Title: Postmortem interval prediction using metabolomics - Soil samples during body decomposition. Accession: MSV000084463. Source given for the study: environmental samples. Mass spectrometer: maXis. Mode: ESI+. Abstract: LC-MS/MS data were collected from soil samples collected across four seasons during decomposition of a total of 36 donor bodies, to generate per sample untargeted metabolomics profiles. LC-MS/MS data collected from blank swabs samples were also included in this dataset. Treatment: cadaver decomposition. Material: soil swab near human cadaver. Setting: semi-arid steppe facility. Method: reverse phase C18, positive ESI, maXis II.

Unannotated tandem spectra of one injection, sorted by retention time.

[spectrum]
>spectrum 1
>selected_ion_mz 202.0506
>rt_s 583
	88.1144  19
	134.0382  13
	202.0476  100

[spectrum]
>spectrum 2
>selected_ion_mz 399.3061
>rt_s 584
	135.1038  17
	159.1506  13
	234.1760  11
	257.1220  4
	337.0514  20
	337.1182  9
	339.0489  16
	379.9545  11
	387.0768  8
	397.3152  4
	399.3097  100

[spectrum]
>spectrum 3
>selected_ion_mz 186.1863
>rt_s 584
	115.9030  4
	115.9714  4
	116.0992  6
	130.0773  3
	145.9577  3
	179.9567  4
	186.1870  100

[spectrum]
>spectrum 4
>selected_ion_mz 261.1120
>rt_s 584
	221.0051  6
	261.1097  100

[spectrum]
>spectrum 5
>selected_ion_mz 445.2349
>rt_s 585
	132.1022  12
	151.0515  8
	163.0793  10
	316.0978  14
	333.1082  14
	389.1478  9
	389.1779  5
	391.2390  8
	410.2480  11
	426.2760  11
	443.1224  10
	443.2750  11
	443.3224  12
	445.2344  100

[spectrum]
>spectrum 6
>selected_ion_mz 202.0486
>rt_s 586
	87.0306  60
	126.0509  59
	130.1259  100
	149.0928  49
	162.0253  74
	174.0601  39

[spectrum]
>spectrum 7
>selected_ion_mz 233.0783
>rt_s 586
	95.0868  88
	114.9878  100
	151.0733  63
	175.0265  96
	177.0321  67

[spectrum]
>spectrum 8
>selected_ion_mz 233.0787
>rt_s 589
	105.0749  14
	191.0201  5
	192.9023  15
	233.0768  100

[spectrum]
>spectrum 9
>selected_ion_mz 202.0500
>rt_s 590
	174.0532  10
	200.2098  7
	202.0478  100

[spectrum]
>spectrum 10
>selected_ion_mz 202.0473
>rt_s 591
	161.0787  8
	197.9879  7
	202.0473  100

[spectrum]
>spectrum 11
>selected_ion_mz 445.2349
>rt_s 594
	163.0449  10
	233.0462  16
	243.0987  10
	259.0087  14
	315.1012  18
	317.1018  11
	333.1231  10
	337.0336  10
	337.0668  13
	345.1758  10
	390.1629  10
	443.3096  20
	443.3376  20
	445.2292  100

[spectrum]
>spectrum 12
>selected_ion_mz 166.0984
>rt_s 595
	85.0361  8
	124.0905  17
	125.0850  11
	148.0886  23
	150.0829  5
	166.1013  100
